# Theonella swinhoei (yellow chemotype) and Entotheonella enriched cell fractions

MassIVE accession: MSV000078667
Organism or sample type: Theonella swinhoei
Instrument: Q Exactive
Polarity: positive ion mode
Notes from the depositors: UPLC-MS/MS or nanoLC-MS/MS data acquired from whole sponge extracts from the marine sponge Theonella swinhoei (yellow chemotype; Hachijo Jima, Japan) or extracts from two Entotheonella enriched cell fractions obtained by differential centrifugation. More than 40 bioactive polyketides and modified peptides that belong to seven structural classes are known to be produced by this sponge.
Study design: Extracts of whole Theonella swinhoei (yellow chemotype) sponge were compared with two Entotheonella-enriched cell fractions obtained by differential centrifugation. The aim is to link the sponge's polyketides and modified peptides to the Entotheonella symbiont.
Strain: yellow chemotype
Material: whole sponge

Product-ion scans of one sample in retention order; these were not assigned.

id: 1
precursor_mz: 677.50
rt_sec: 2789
peak_mz: [149.0233, 149.1324, 163.1481, 175.1328, 303.3043, 304.3079, 321.3148, 322.3177, 338.3412, 339.3438]
ab: [16, 35, 19, 22, 63, 24, 64, 21, 100, 30]

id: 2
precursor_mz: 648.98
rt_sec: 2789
peak_mz: [157.1223, 175.1327, 199.1690, 227.2003, 228.2037, 255.2318, 303.3042, 312.3255, 313.3287, 338.3413]
ab: [4, 10, 5, 100, 19, 6, 4, 92, 18, 6]

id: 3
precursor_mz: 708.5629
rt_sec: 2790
peak_mz: [57.0344, 59.0500, 87.0446, 115.0758, 117.0914, 129.0546, 199.1695, 227.2004, 228.2037, 255.2315]
ab: [4, 25, 4, 2, 3, 3, 3, 100, 16, 2]

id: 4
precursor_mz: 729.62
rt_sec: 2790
peak_mz: [151.0280, 167.0338, 168.0375, 175.1328, 233.1748, 339.1955, 356.2121, 357.2081, 375.2204, 393.2956]
ab: [9, 100, 10, 15, 5, 7, 11, 21, 7, 16]

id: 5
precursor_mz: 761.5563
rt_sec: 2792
peak_mz: [157.1223, 171.1379, 175.1330, 184.0733, 227.2004, 233.1745, 299.0615, 309.2783, 359.0276, 393.2975]
ab: [36, 89, 89, 51, 90, 34, 39, 100, 27, 81]

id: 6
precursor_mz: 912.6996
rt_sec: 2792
peak_mz: [71.0863, 81.0704, 87.0446, 89.0603, 95.0860, 117.0912, 227.2003, 228.2038, 255.2315, 256.2349]
ab: [3, 2, 2, 4, 3, 2, 100, 15, 95, 16]

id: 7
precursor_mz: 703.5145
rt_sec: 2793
peak_mz: [149.0234, 150.0267, 167.0340, 175.1329, 285.0094, 299.0612, 312.3257, 313.3291, 355.0694, 359.0281]
ab: [100, 9, 10, 21, 10, 8, 50, 12, 11, 11]

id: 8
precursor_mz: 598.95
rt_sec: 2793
peak_mz: [133.0860, 149.0233, 157.1222, 175.1329, 176.1359, 227.2004, 233.1743, 255.2314, 312.3258, 313.3291]
ab: [10, 38, 49, 100, 12, 17, 36, 19, 66, 21]

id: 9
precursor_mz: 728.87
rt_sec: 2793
peak_mz: [157.1222, 167.0338, 168.0373, 175.1327, 233.1739, 339.1969, 356.2120, 357.2096, 375.2188, 393.2958]
ab: [5, 100, 8, 14, 6, 6, 10, 22, 7, 18]

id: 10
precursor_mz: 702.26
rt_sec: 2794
peak_mz: [149.0233, 157.1223, 167.0340, 175.1329, 299.0615, 312.3257, 313.3290, 355.0692, 357.2091, 359.0282]
ab: [100, 10, 12, 27, 10, 55, 13, 11, 13, 12]

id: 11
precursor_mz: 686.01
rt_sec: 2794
peak_mz: [149.0233, 157.1223, 175.1329, 233.1745, 285.0097, 357.2096, 358.2120, 359.0278, 360.0273, 375.2199]
ab: [100, 41, 91, 34, 19, 60, 25, 40, 19, 21]

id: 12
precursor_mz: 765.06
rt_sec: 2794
peak_mz: [167.0339, 169.1011, 175.1329, 227.2004, 233.1747, 376.3183, 391.3355, 392.3390, 393.2971, 409.3459]
ab: [33, 27, 87, 49, 35, 88, 100, 40, 24, 47]

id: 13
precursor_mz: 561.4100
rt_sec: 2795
peak_mz: [117.0913, 149.0234, 150.0268, 157.1224, 175.1329, 227.2005, 228.2040, 233.1742, 301.1411, 413.2662]
ab: [76, 55, 14, 24, 46, 100, 16, 14, 24, 85]

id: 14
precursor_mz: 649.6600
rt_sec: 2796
peak_mz: [157.1225, 175.1329, 227.2004, 228.2037, 233.1747, 303.3050, 312.3257, 313.3289, 321.3144, 338.3411]
ab: [5, 11, 59, 13, 4, 5, 100, 24, 4, 8]

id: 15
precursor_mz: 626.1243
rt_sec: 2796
peak_mz: [149.0234, 157.0860, 157.1224, 167.0338, 175.1330, 227.2003, 233.1748, 270.2786, 312.3258, 313.3300]
ab: [69, 11, 30, 10, 72, 100, 25, 12, 26, 10]

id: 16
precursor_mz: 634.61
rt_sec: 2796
peak_mz: [135.1168, 149.0233, 149.1325, 157.1223, 175.1328, 227.2004, 233.1745, 303.3043, 321.3145, 338.3413]
ab: [41, 38, 31, 37, 88, 29, 36, 70, 64, 100]

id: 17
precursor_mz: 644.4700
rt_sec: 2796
peak_mz: [149.0233, 157.1223, 175.1328, 176.1365, 233.1745, 255.2315, 264.0647, 312.3265, 338.3401, 360.3238]
ab: [38, 38, 100, 10, 37, 11, 12, 14, 15, 20]

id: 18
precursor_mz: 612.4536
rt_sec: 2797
peak_mz: [149.0232, 157.1222, 175.1328, 227.2003, 233.1741, 285.0090, 299.0610, 300.0616, 355.0692, 356.0700]
ab: [39, 46, 100, 99, 42, 45, 82, 22, 53, 24]

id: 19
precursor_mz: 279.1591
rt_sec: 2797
peak_mz: [57.0707, 90.9482, 118.9428, 136.9532, 149.0232, 150.0266, 160.9894, 177.0049, 179.0000, 180.0024]
ab: [14, 5, 36, 24, 100, 9, 32, 3, 65, 4]

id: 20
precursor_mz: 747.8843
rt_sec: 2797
peak_mz: [157.1221, 167.0339, 168.0373, 175.1329, 184.0733, 233.1745, 276.2322, 301.1406, 410.2693, 413.2658]
ab: [5, 30, 5, 13, 6, 6, 4, 23, 4, 100]

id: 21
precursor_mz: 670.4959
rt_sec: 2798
peak_mz: [149.0233, 157.1223, 175.1329, 227.2004, 233.1745, 285.0091, 312.3257, 355.0694, 359.0280, 670.4945]
ab: [41, 31, 86, 100, 37, 27, 29, 31, 26, 65]

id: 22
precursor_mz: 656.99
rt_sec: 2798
peak_mz: [149.0234, 157.1224, 159.1381, 175.1329, 176.1363, 227.2003, 228.2040, 233.1748, 291.2152, 360.3230]
ab: [14, 46, 11, 100, 11, 66, 10, 38, 7, 15]

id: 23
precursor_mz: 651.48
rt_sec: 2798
peak_mz: [157.1222, 175.1329, 227.2004, 228.2036, 233.1744, 303.3049, 312.3257, 313.3290, 321.3148, 338.3412]
ab: [6, 13, 7, 4, 5, 4, 100, 29, 5, 7]

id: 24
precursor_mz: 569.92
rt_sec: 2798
peak_mz: [157.1225, 175.1329, 227.2005, 228.2040, 233.1745, 243.2311, 257.2474, 285.2780, 362.1387, 422.8030]
ab: [33, 84, 100, 18, 37, 14, 36, 14, 9, 11]

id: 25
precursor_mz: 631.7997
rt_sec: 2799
peak_mz: [149.0233, 157.1223, 167.0344, 175.1329, 176.1362, 227.2003, 228.2038, 233.1747, 291.2165, 531.1629]
ab: [73, 43, 9, 100, 12, 19, 14, 40, 8, 8]

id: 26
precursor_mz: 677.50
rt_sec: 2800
peak_mz: [142.1225, 149.1326, 163.1479, 177.1639, 303.3043, 304.3080, 321.3147, 322.3189, 338.3412, 339.3447]
ab: [12, 34, 20, 15, 64, 20, 63, 21, 100, 34]

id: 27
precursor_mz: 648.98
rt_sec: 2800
peak_mz: [157.1223, 175.1328, 227.2004, 228.2038, 255.2315, 303.3045, 312.3257, 313.3288, 321.3148, 338.3414]
ab: [3, 6, 63, 11, 4, 4, 100, 19, 4, 7]

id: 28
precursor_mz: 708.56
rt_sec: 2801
peak_mz: [149.0233, 171.1380, 175.1331, 199.1693, 227.2005, 228.2039, 255.2316, 256.2350, 283.2630, 413.2653]
ab: [3, 3, 4, 18, 100, 15, 21, 4, 5, 3]

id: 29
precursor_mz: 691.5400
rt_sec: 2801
peak_mz: [149.0234, 171.1379, 175.1331, 199.1693, 227.2005, 228.2039, 233.1744, 255.2316, 256.2350, 283.2628]
ab: [5, 5, 7, 19, 100, 16, 3, 22, 4, 5]

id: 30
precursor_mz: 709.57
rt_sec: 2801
peak_mz: [171.1380, 175.1330, 199.1692, 200.1725, 227.2004, 228.2038, 255.2316, 256.2347, 283.2630, 413.2654]
ab: [4, 4, 20, 3, 100, 17, 22, 4, 5, 3]

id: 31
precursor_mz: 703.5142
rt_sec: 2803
peak_mz: [149.0234, 157.1223, 167.0339, 175.1330, 285.0092, 299.0614, 312.3257, 313.3289, 355.0697, 359.0282]
ab: [100, 9, 12, 21, 10, 10, 46, 10, 10, 12]

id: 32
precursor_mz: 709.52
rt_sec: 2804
peak_mz: [171.1378, 175.1330, 199.1691, 200.1726, 227.2003, 228.2036, 233.1746, 255.2315, 256.2348, 283.2626]
ab: [6, 6, 31, 6, 100, 18, 3, 39, 9, 7]

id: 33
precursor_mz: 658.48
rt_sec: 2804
peak_mz: [149.0232, 157.1223, 159.1380, 175.1329, 176.1364, 227.2002, 233.1745, 338.3419, 360.3228, 505.3336]
ab: [17, 41, 11, 100, 11, 33, 45, 12, 14, 10]

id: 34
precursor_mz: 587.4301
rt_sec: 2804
peak_mz: [133.0859, 149.0233, 157.1224, 175.1329, 227.2004, 228.2039, 233.1750, 264.0649, 362.1390, 413.2657]
ab: [12, 22, 46, 100, 38, 28, 26, 16, 17, 22]

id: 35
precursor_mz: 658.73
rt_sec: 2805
peak_mz: [227.2004, 228.2043, 233.1748, 291.2165, 303.3037, 321.2402, 321.3147, 338.3416, 360.3231, 389.2494]
ab: [69, 19, 100, 19, 21, 23, 29, 47, 36, 18]

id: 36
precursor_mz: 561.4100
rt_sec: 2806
peak_mz: [117.0913, 149.0233, 150.0267, 157.1222, 175.1329, 177.0546, 227.2004, 228.2039, 301.1404, 413.2658]
ab: [37, 37, 9, 15, 25, 11, 100, 16, 11, 43]

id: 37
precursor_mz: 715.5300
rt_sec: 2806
peak_mz: [149.0233, 157.1223, 171.1378, 175.1329, 227.2004, 233.1745, 309.2784, 376.3185, 377.3216, 713.5155]
ab: [100, 29, 18, 77, 69, 35, 27, 39, 16, 36]

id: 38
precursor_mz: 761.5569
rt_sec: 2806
peak_mz: [157.1222, 171.1379, 175.1329, 184.0732, 227.2003, 233.1747, 299.0612, 309.2784, 310.2822, 393.2969]
ab: [27, 80, 69, 42, 69, 28, 24, 100, 24, 38]

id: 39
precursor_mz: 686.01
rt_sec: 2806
peak_mz: [149.0233, 157.1223, 175.1328, 225.0424, 233.1747, 285.0091, 299.0612, 355.0695, 357.2090, 359.0280]
ab: [100, 28, 61, 23, 24, 40, 46, 48, 19, 43]

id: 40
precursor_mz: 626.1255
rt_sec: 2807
peak_mz: [149.0233, 157.0863, 157.1224, 175.1329, 227.2003, 233.1748, 285.0093, 299.0609, 312.3256, 355.0691]
ab: [51, 12, 31, 62, 100, 21, 8, 10, 8, 11]

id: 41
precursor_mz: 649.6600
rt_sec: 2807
peak_mz: [157.1223, 175.1329, 227.2004, 228.2037, 233.1745, 255.2314, 283.2624, 312.3256, 313.3289, 338.3410]
ab: [6, 11, 76, 17, 4, 4, 4, 100, 23, 6]

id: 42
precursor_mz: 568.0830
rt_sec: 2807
peak_mz: [149.0234, 157.1224, 175.1330, 227.2004, 233.1744, 238.2529, 407.8164, 425.8269, 426.8284, 481.8166]
ab: [27, 34, 59, 100, 19, 22, 22, 39, 18, 17]

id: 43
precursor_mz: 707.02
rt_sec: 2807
peak_mz: [147.0651, 149.0233, 157.1223, 171.1379, 175.1330, 199.1692, 227.2004, 228.2038, 255.2315, 283.2628]
ab: [5, 9, 4, 8, 12, 48, 100, 5, 55, 11]

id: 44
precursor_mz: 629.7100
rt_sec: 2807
peak_mz: [149.0234, 157.1223, 175.1329, 227.2004, 228.2039, 233.1745, 285.0095, 355.0696, 413.2658, 627.4713]
ab: [37, 30, 73, 100, 18, 27, 10, 11, 11, 11]

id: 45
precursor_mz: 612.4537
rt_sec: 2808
peak_mz: [149.0234, 157.1223, 175.1329, 227.2004, 233.1745, 285.0093, 299.0613, 300.0627, 355.0697, 356.0698]
ab: [29, 42, 100, 93, 41, 33, 49, 15, 35, 17]

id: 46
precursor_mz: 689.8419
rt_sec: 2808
peak_mz: [149.0233, 171.1379, 175.1332, 199.1692, 227.2004, 228.2039, 233.1745, 255.2316, 283.2629, 309.2787]
ab: [8, 20, 17, 48, 100, 10, 7, 57, 13, 16]

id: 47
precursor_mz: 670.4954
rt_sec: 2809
peak_mz: [149.0233, 157.1223, 175.1329, 227.2003, 233.1745, 285.0091, 299.0612, 355.0695, 359.0278, 670.4945]
ab: [41, 34, 80, 100, 37, 36, 28, 37, 23, 50]

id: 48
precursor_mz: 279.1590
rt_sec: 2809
peak_mz: [57.0707, 90.9482, 118.9428, 136.9532, 149.0233, 150.0266, 160.9894, 177.0049, 179.0000, 180.0024]
ab: [13, 5, 34, 22, 100, 9, 30, 3, 60, 4]

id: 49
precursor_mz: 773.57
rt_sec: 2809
peak_mz: [175.1329, 184.0733, 233.1746, 299.0611, 307.2630, 355.0696, 357.2089, 409.2751, 410.2723, 413.2661]
ab: [100, 24, 46, 18, 17, 13, 21, 19, 13, 28]

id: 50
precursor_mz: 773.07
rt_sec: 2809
peak_mz: [175.1329, 184.0733, 233.1746, 307.2620, 356.2121, 357.2088, 409.2755, 413.2658, 414.2678, 433.1302]
ab: [100, 23, 44, 11, 16, 18, 17, 44, 17, 11]

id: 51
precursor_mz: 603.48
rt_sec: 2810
peak_mz: [157.1222, 175.1329, 199.1692, 227.2004, 228.2037, 233.1743, 239.1064, 240.1097, 255.2316, 503.1363]
ab: [3, 6, 7, 100, 15, 3, 17, 3, 8, 3]

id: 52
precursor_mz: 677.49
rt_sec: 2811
peak_mz: [149.1324, 163.1479, 175.1322, 177.1635, 303.3040, 304.3087, 321.3149, 322.3192, 338.3410, 339.3443]
ab: [34, 23, 11, 14, 66, 21, 57, 21, 100, 39]

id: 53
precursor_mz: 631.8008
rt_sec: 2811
peak_mz: [133.0861, 149.0233, 157.1223, 175.1329, 227.2003, 233.1747, 303.3045, 321.3145, 338.3413, 413.2656]
ab: [10, 60, 42, 100, 18, 42, 11, 13, 22, 11]

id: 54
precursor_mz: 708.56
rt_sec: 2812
peak_mz: [149.0233, 171.1378, 175.1329, 199.1692, 227.2004, 228.2038, 233.1742, 255.2316, 256.2350, 283.2628]
ab: [10, 12, 14, 44, 100, 17, 6, 50, 8, 18]

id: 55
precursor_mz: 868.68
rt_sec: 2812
peak_mz: [227.2004, 228.2038, 233.1754, 255.2316, 256.2348, 358.1954, 359.1992, 389.1610, 532.4269]
ab: [96, 14, 1, 100, 18, 9, 3, 1, 2]

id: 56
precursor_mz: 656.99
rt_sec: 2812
peak_mz: [149.0233, 157.1223, 159.1380, 173.1173, 175.1329, 176.1362, 227.2002, 233.1745, 291.2162, 367.2684]
ab: [19, 43, 8, 7, 100, 11, 48, 47, 9, 8]

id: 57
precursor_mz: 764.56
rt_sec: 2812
peak_mz: [167.0338, 171.1380, 175.1330, 227.2004, 233.1746, 309.2786, 310.2819, 376.3183, 393.2994, 410.2702]
ab: [49, 36, 100, 38, 45, 28, 26, 98, 45, 30]

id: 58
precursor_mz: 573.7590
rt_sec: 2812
peak_mz: [133.0858, 149.0234, 157.1223, 175.1328, 176.1363, 182.1905, 233.1744, 357.2092, 413.2677, 475.1469]
ab: [12, 42, 45, 100, 10, 14, 37, 15, 13, 21]

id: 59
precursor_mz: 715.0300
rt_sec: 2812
peak_mz: [149.0233, 157.1223, 175.1329, 227.2004, 233.1747, 291.2147, 356.2106, 357.2091, 376.3188, 713.5170]
ab: [98, 39, 100, 71, 50, 10, 13, 15, 17, 59]

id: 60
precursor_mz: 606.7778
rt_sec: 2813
peak_mz: [149.0233, 157.1224, 175.1329, 227.2004, 228.2037, 233.1748, 239.1075, 312.3258, 338.3409, 429.2328]
ab: [30, 47, 100, 91, 56, 38, 23, 24, 25, 32]
